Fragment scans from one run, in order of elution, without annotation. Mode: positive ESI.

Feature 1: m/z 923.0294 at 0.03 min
strong (>30%): 789.987
medium (5-30%): 321.941

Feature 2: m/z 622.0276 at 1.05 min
strong (>30%): 622.032
medium (5-30%): 189.091 248.973 280.120 326.153 336.897 365.980 377.948 381.066 436.143 533.094 540.009 541.015 601.020

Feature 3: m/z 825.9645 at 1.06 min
strong (>30%): 825.976
medium (5-30%): 324.106 368.150 415.893 464.938 484.115 561.051 562.615 569.965 615.438 695.939 759.945 822.016 823.026

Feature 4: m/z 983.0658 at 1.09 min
strong (>30%): 922.024
medium (5-30%): 338.965 400.059 427.073 519.505 578.568 621.514 653.989 674.436 712.840 841.041 877.081 923.021 943.978

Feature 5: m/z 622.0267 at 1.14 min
strong (>30%): 622.029
medium (5-30%): 205.108 312.939 315.068 331.948 369.065 415.144 417.138 427.133 478.002 557.951 558.006 558.117 565.951

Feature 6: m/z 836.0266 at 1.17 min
strong (>30%): 808.009 836.024
medium (5-30%): 209.079 274.070 482.927 506.773 512.157 530.919 637.111 657.954 673.460 675.962 688.006 724.923

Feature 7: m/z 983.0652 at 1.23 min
strong (>30%): 922.009
medium (5-30%): 414.940 424.067 485.050 539.210 593.590 605.852 637.881 661.906 694.560 774.458 923.067 924.089 944.003

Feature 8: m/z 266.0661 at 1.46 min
strong (>30%): 172.041
medium (5-30%): 174.036 203.022 206.047 219.016 227.058 248.890 251.128

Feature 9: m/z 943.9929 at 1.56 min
strong (>30%): 943.988
medium (5-30%): 193.045 248.972 258.071 363.996 417.126 455.534 489.477 511.966 529.814 637.322 640.263 682.829 772.999

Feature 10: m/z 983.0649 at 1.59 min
strong (>30%): 922.010
medium (5-30%): 277.952 321.125 356.051 426.080 494.005 614.859 651.048 681.077 721.043 756.987 923.031 924.002 943.992

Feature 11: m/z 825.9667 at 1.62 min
strong (>30%): 825.978
medium (5-30%): 264.060 267.013 282.142 289.119 393.142 539.898 571.389 576.944 589.218 605.887 606.111 608.755 821.990

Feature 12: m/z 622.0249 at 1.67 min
strong (>30%): 622.030
medium (5-30%): 190.973 243.054 311.946 336.017 343.079 374.978 394.983 414.054 457.067 475.989 477.987 502.143 540.008

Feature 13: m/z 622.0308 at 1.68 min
strong (>30%): 622.028
medium (5-30%): 290.945 310.093 312.843 390.087 395.016 416.175 426.895 429.136 435.238 458.351 540.011 556.040 558.015

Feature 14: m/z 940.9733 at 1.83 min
strong (>30%): 199.058 267.082 289.117 341.068 356.842 480.488 516.502 595.970 636.995 647.463 699.555 734.909 760.980 902.009

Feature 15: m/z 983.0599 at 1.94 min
strong (>30%): 922.002 923.005
medium (5-30%): 269.171 326.165 359.041 521.629 641.131 658.362 674.155 718.025 751.115 796.986 900.977 943.989

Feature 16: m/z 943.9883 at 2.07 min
strong (>30%): 943.990
medium (5-30%): 263.122 342.922 442.988 511.177 613.029 633.951 644.202 651.925 694.953 700.494 810.122 816.678 850.004

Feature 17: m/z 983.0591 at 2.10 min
strong (>30%): 922.009 923.011
medium (5-30%): 423.119 514.810 527.063 615.578 664.009 666.930 699.612 723.387 832.901 852.962 860.896 945.016

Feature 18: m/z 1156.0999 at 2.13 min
strong (>30%): 943.986
medium (5-30%): 201.041 234.146 240.134 283.068 297.130 599.929 728.206 767.802 779.039 780.180 817.539 875.034 944.982

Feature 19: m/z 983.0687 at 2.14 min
strong (>30%): 922.009 923.002
medium (5-30%): 423.175 433.151 458.666 464.134 471.933 557.039 615.573 713.748 735.325 750.968 924.013 943.994

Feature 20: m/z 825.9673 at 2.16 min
strong (>30%): 825.970
medium (5-30%): 218.064 316.070 366.031 462.875 498.018 509.987 539.818 545.103 573.388 584.300 662.919 783.923 822.013

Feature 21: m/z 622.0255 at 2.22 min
strong (>30%): 622.027
medium (5-30%): 280.868 304.906 317.044 377.004 441.111 451.934 455.992 477.989 489.488 498.902 558.016 600.922 619.208

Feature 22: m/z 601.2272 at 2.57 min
strong (>30%): 323.146
medium (5-30%): 219.033 242.134 301.073 302.073 311.190 314.078 316.051 321.126 323.078 333.086 387.285 409.170 460.172

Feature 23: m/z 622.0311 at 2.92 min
strong (>30%): 291.115 622.033
medium (5-30%): 172.043 207.113 250.070 272.086 309.118 310.031 332.118 347.163 356.057 363.170 411.977 538.277

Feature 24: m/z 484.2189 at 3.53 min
strong (>30%): 484.216
medium (5-30%): 168.112 175.069 251.181 253.114 272.060 307.089 309.152 315.205 380.203 393.245 424.196 481.235 482.255

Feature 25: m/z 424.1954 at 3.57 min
strong (>30%): 364.171 380.212 424.193
medium (5-30%): 195.159 223.111 285.141 295.152 308.139 333.188 342.121 352.055 375.061 408.046 408.103

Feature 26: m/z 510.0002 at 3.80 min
strong (>30%): 335.207 395.484 507.259
medium (5-30%): 206.039 221.116 222.112 280.134 285.183 297.201 395.989 417.238 425.472 437.194 508.241

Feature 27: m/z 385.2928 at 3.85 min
strong (>30%): 385.290
medium (5-30%): 172.074 187.112 201.082 207.136 209.100 263.124 267.054 275.072 275.118 281.092 305.174 337.280 368.286

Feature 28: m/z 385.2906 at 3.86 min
strong (>30%): 385.294
medium (5-30%): 171.113 187.144 203.222 206.126 213.062 222.121 227.145 254.060 271.210 287.070 315.230 343.096 383.239

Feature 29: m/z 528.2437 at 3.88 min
strong (>30%): 213.123 222.081 247.131 267.140 269.160 349.168 391.188 398.174 432.278 435.231 446.180 470.294 513.208 513.293

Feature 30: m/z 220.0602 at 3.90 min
strong (>30%): 188.036 206.044
medium (5-30%): 182.169 189.035 207.047

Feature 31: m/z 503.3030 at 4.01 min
strong (>30%): 189.171 223.104 259.100 280.144 281.156 317.149 329.213 343.144 346.176 361.187 379.221 387.220 389.173 485.332

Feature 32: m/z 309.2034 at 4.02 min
strong (>30%): 309.203
medium (5-30%): 185.097 207.088 219.101 221.129 227.103 228.234 229.076 237.036 247.132 249.121 251.095 269.071 305.150

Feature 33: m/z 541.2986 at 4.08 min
strong (>30%): 541.296
medium (5-30%): 169.106 227.025 244.124 289.068 303.196 304.046 328.153 371.180 379.171 384.307 391.157 405.230 539.281

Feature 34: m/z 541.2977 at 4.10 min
strong (>30%): 541.298
medium (5-30%): 174.135 201.088 223.116 233.164 278.131 311.167 339.145 346.224 367.038 375.176 378.242 413.240 446.049

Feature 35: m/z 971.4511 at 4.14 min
strong (>30%): 517.316 518.318
medium (5-30%): 453.299 471.311 499.306 519.325
weak (<5%): 253.141 454.304 464.194 470.110 472.313 519.108 524.617 649.355

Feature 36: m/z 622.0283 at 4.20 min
strong (>30%): 329.145 622.020
medium (5-30%): 205.102 357.137 398.048 416.666 443.073 478.240 500.093 500.189 521.703 540.000 562.298 619.341

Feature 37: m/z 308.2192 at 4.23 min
strong (>30%): 290.213 308.217
medium (5-30%): 162.068 189.096 205.108 206.132 223.119 228.236 237.064 255.097 255.132 262.217 291.218 300.007

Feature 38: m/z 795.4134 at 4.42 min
strong (>30%): 517.315
medium (5-30%): 518.320 519.319
weak (<5%): 302.152 357.086 409.323 425.314 453.308 471.315 472.315 475.265 585.240 606.152 638.251

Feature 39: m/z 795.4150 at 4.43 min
strong (>30%): 517.315 518.317
medium (5-30%): 229.156 454.306 519.318 593.210 792.441
weak (<5%): 265.193 375.212 471.311 625.671 681.181 781.447 793.360

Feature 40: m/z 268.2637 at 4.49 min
strong (>30%): 268.264
medium (5-30%): 175.100 182.088 212.195 223.036
weak (<5%): 197.099 214.933 221.106 224.167 226.007

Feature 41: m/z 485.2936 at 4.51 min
strong (>30%): 175.081 191.108 212.138 246.088 251.180 281.129 289.246 323.232 399.130 411.214 419.685 426.279 427.257 469.328

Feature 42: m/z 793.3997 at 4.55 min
strong (>30%): 469.294 515.297
medium (5-30%): 172.096 249.182 324.149 388.240 470.300 471.302 473.380 516.304 599.154 750.170 753.398 790.418

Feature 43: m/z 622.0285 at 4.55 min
strong (>30%): 562.132 602.294 622.023
medium (5-30%): 207.101 233.046 267.171 275.200 302.135 303.088 346.192 354.169 468.727 603.274 619.314

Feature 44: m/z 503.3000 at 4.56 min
strong (>30%): 201.094 297.185 465.295 483.310 484.314 501.278
medium (5-30%): 177.130 213.123 271.169 283.133 309.152 455.315 467.318 485.327

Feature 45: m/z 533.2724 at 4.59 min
strong (>30%): 187.116 205.123 381.244 423.251 441.266 487.269
medium (5-30%): 281.194 291.151 337.211 405.240 442.262 471.306 517.259 531.334

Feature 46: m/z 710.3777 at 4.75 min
strong (>30%): 517.316
medium (5-30%): 453.299 454.305 455.311 471.303 472.309 518.322 618.122
weak (<5%): 187.128 190.129 309.170 313.107 519.320 561.736

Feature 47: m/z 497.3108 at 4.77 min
strong (>30%): 191.103 192.063 195.109 197.135 235.170 269.230 271.165 285.181 287.243 329.257 351.269 369.272 397.267 417.218

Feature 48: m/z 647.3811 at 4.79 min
strong (>30%): 453.334
medium (5-30%): 247.173 273.089 299.195 414.140 423.326 435.329 436.325 499.160 544.318 592.302 594.228 644.292 645.392

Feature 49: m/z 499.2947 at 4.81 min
strong (>30%): 499.290
medium (5-30%): 175.080 175.114 195.112 201.130 205.129 233.114 233.154 303.225 305.195 355.295 361.133 465.316 497.291

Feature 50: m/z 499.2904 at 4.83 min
strong (>30%): 187.110 239.181 393.239 439.252 499.286
medium (5-30%): 219.139 222.105 309.176 337.211 375.242 387.240 411.254 427.238 457.266

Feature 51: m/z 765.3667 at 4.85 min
strong (>30%): 469.254 477.115 487.268
medium (5-30%): 215.111 377.167 381.251 401.681 423.261 441.276 470.252 481.287 489.271 514.320 579.581

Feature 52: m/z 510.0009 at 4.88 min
strong (>30%): 177.048 203.034 219.139 249.163 259.162 265.961 335.142 383.247 397.275 403.183 423.506 472.321 480.996 507.304

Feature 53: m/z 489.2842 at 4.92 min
strong (>30%): 229.119 241.168 249.175 309.218 322.232 337.227 345.216 409.261 427.245 469.332 471.266 487.259 487.343 489.289

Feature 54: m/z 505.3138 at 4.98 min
strong (>30%): 231.136 505.319
medium (5-30%): 203.141 219.111 221.156 249.132 277.141 343.219 353.247 377.187 390.276 408.271 486.342 503.335

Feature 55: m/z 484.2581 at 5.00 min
strong (>30%): 185.132 191.141 207.135 225.168 255.047 271.206 290.239 293.189 315.198 349.187 359.279 427.242 469.331 484.265

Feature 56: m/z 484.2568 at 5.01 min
strong (>30%): 189.165 203.145 269.191 334.149 339.238 368.273 386.285 407.133 425.230 439.257 449.258 467.312 469.341 481.288

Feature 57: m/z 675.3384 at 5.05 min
strong (>30%): 189.127 189.161 199.142 201.157 217.158 253.194 389.285 390.285 407.290 417.279 435.299 437.303 453.306 499.314

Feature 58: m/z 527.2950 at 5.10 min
strong (>30%): 469.255 470.259
medium (5-30%): 167.091 185.094 231.139 250.108 255.171 262.140 289.156 409.305 416.998 424.470 429.248 525.323

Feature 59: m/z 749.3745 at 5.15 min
strong (>30%): 407.257 453.263 454.266 471.276
medium (5-30%): 293.226 365.249 383.254 408.262 409.271 411.258 425.265 426.279 455.269 472.284

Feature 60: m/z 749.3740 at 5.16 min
strong (>30%): 383.254 407.259 425.272 453.260 454.268 471.273 472.279
medium (5-30%): 301.219 323.235 340.240 365.247 393.250 408.258 455.265

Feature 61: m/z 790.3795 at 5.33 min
strong (>30%): 267.123 387.180 409.161
medium (5-30%): 268.124 281.099 388.184 389.188
weak (<5%): 233.086 249.105 263.089 265.110 369.167 410.166 487.694

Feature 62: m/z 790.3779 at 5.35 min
strong (>30%): 267.120 387.181 388.182 409.161
medium (5-30%): 201.084 252.043 268.129 281.103 369.186 389.182 404.201 410.173 451.476 599.379

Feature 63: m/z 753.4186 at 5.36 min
strong (>30%): 409.161
medium (5-30%): 367.245 410.165 411.167
weak (<5%): 249.100 393.103 409.265 425.249 462.789 463.192 520.993 535.998 604.328 711.960

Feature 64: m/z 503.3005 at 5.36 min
strong (>30%): 295.212 439.278 443.279 485.296 486.296
medium (5-30%): 225.157 294.232 301.150 323.247 378.285 437.267 440.278 465.260 501.281

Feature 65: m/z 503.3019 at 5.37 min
strong (>30%): 439.284 440.289 485.291 486.296
medium (5-30%): 177.054 259.173 335.168 413.309 421.284 428.671 455.287 465.275 487.297 501.279

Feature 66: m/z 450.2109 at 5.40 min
strong (>30%): 390.188 450.211
medium (5-30%): 187.113 188.145 189.150 206.157 209.127 226.180 241.196 270.147 303.188 312.965 330.167 391.188

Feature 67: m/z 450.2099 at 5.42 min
strong (>30%): 390.189 450.213
medium (5-30%): 170.946 188.145 269.091 271.125 273.172 275.089 313.990 315.107 330.167 332.115 392.187 418.252

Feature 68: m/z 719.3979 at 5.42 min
strong (>30%): 441.299 442.302
medium (5-30%): 178.129 245.228 377.283 395.306 409.157 419.175 426.201 446.690 509.732 699.227 717.318 717.367

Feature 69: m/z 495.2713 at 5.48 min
strong (>30%): 495.265
medium (5-30%): 193.139 204.115 240.109 299.103 308.205 313.139 342.825 345.115 387.230 393.172 418.261 422.950 464.265

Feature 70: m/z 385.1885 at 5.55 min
strong (>30%): 349.168 367.175
medium (5-30%): 187.158 224.134 241.196 247.090 279.005 307.147 309.111 328.120 331.151 333.187 367.226 368.184

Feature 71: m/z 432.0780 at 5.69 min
strong (>30%): 361.021 379.035
medium (5-30%): 202.096 229.164 259.183 259.240 265.162 267.182 283.175 303.078 343.012 413.257 413.300 429.276

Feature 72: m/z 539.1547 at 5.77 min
strong (>30%): 537.239 537.288
medium (5-30%): 270.148 299.243 362.704 370.215 378.246 416.209 443.235 459.801 471.205 495.272 512.295 536.360

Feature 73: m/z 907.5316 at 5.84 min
strong (>30%): 437.193 438.195
medium (5-30%): 227.106 243.094 327.043 391.234 398.222 471.174 546.126 597.997 672.949 766.883 785.857 905.415

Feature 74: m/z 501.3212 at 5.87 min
strong (>30%): 385.316 427.316 428.324 455.314 456.321 499.304 499.342 501.328
medium (5-30%): 243.144 343.200 358.288 391.293 410.266 447.327

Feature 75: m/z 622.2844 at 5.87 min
strong (>30%): 502.243 562.262 622.278
medium (5-30%): 177.052 212.087 233.077 240.178 300.195 322.176 382.226 403.146 545.752 563.266 564.271

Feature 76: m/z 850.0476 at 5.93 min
strong (>30%): 808.003
medium (5-30%): 525.296 539.290 809.000
weak (<5%): 219.079 365.158 437.189 520.822 537.248 538.479 567.270 675.984 810.011 813.417

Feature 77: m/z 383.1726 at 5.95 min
strong (>30%): 347.150 365.164
medium (5-30%): 240.143 243.088 249.083 281.012 316.190 321.170 329.143 337.171 347.382 366.168 381.274 383.178

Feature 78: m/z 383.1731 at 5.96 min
strong (>30%): 347.150 365.164
medium (5-30%): 207.067 221.040 225.076 241.153 248.095 249.102 251.051 258.024 291.119 329.142 348.158 366.172

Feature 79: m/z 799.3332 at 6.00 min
strong (>30%): 331.188 739.309 799.335
medium (5-30%): 210.145 222.186 318.659 429.200 559.246 581.711 679.299 680.286 687.404 740.312 741.317

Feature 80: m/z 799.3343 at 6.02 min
strong (>30%): 331.187 337.104 739.308 799.334
medium (5-30%): 237.166 293.178 297.185 338.113 399.120 484.263 517.353 679.301 740.333 797.514

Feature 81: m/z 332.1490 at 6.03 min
strong (>30%): 268.265 269.267
medium (5-30%): 176.968 182.106 202.116 211.205 247.088 267.049 269.087 270.265 285.066 296.128 326.180

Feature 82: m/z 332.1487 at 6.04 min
strong (>30%): 247.089 267.057 268.263 269.270 270.276 327.053
medium (5-30%): 194.128 205.026 231.141 249.039 253.028 269.111 285.061 308.132

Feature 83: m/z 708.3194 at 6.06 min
strong (>30%): 648.299 708.317
medium (5-30%): 176.111 184.122 266.191 337.104 338.107 361.075 381.135 433.062 588.280 589.279 649.331 650.305

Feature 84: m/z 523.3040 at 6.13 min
strong (>30%): 523.306
medium (5-30%): 159.023 234.164 243.088 249.130 318.963 367.174 395.117 399.316 428.372 449.265 463.096 467.288 499.287

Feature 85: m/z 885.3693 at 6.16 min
strong (>30%): 825.344 885.374
medium (5-30%): 261.077 298.187 413.042 526.770 534.229 578.217 583.289 593.133 670.410 765.327 825.390 826.350

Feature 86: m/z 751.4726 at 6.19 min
strong (>30%): 425.335 426.337 437.335
medium (5-30%): 273.263 279.272 291.269 392.314 408.311 419.322 427.339 438.337 443.353 444.361 589.423

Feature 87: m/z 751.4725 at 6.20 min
strong (>30%): 425.337 437.339
medium (5-30%): 279.268 291.268 380.316 407.330 408.310 420.312 426.339 427.343 438.342 443.346 589.423 590.422

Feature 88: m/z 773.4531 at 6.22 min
strong (>30%): 773.455
medium (5-30%): 200.146 210.142 246.151 292.204 352.227 353.231 465.071 491.591 502.716 509.690 611.414 668.242 721.275

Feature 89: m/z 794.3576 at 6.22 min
strong (>30%): 734.333 794.361
medium (5-30%): 182.111 253.128 269.152 292.199 352.224 432.749 511.182 536.260 614.284 675.331 699.231 735.329

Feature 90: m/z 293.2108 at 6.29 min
strong (>30%): 293.213
medium (5-30%): 178.133 202.119 223.145 230.081 234.156 273.219 275.203
weak (<5%): 187.143 258.947

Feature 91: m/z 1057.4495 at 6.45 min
strong (>30%): 1057.448
medium (5-30%): 425.103 427.018 439.311 446.338 498.191 517.288 590.251 617.735 647.176 746.598 889.620 914.775 997.404

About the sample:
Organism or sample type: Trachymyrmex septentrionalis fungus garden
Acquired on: maXis
Sample: material: fungus garden; extract: dichloromethane/methanol; method: C18 reversed phase, ESI, maXis Q-TOF
Project: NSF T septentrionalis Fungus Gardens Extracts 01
